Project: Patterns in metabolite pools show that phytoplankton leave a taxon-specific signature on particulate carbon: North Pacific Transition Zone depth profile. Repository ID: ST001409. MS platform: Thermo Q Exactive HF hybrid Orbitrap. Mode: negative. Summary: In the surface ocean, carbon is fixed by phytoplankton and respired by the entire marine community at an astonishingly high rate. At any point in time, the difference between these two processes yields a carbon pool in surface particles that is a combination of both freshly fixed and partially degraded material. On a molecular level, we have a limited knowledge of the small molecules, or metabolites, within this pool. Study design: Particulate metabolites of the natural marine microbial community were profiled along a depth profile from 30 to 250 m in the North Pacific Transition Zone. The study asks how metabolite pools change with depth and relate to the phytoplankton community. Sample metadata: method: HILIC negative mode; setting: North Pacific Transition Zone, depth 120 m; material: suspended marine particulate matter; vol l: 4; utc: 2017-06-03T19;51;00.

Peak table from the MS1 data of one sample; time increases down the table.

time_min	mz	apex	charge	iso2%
0.09	88.003	4.9e5	-	-
0.09	145.051	3.6e5	-	-
0.09	162.893	3.6e5	-	-
0.09	98.024	3.4e5	-	-
0.09	131.035	3.2e5	-	-
0.09	100.039	3.1e5	-	-
0.09	96.008	2.8e5	-	-
0.09	68.995	2.2e5	-	-
0.09	165.019	1.9e5	-	-
0.09	114.019	1.9e5	-	-
0.09	128.034	1.6e5	-	-
0.09	160.896	1.3e5	-	-
0.09	158.008	1.3e5	-	-
0.09	180.989	1.0e5	-	-
0.09	149.024	7.4e4	-	-
0.09	244.986	7.4e4	-	-
0.09	103.003	6.1e4	-	-
0.13	115.003	2.1e5	-	-
0.16	328.017	3.8e5	-	-
0.16	227.618	2.3e5	-	-
0.17	284.268	1.7e5	-	-
0.17	143.034	1.6e5	-	-
0.19	112.998	2.6e5	-	-
0.19	256.237	2.0e5	-	-
0.19	87.019	1.5e5	-	-
0.19	95.979	1.2e5	-	-
0.21	60.957	2.7e5	-	-
0.21	194.906	1.7e5	-	-
0.21	105.935	8.9e4	-	-
0.24	154.087	1.4e5	-	-
0.25	157.050	2.1e5	-	-
0.25	60.979	2.0e5	-	-
0.28	82.040	3.3e5	-	-
0.28	92.024	1.8e5	-	-
0.30	107.035	4.5e5	-	-
0.30	80.011	1.4e5	-	-
0.31	160.911	1.6e5	-	-
0.33	112.985	1.4e5	-	-
0.33	130.930	1.3e5	-	-
0.35	171.066	1.3e5	-	-
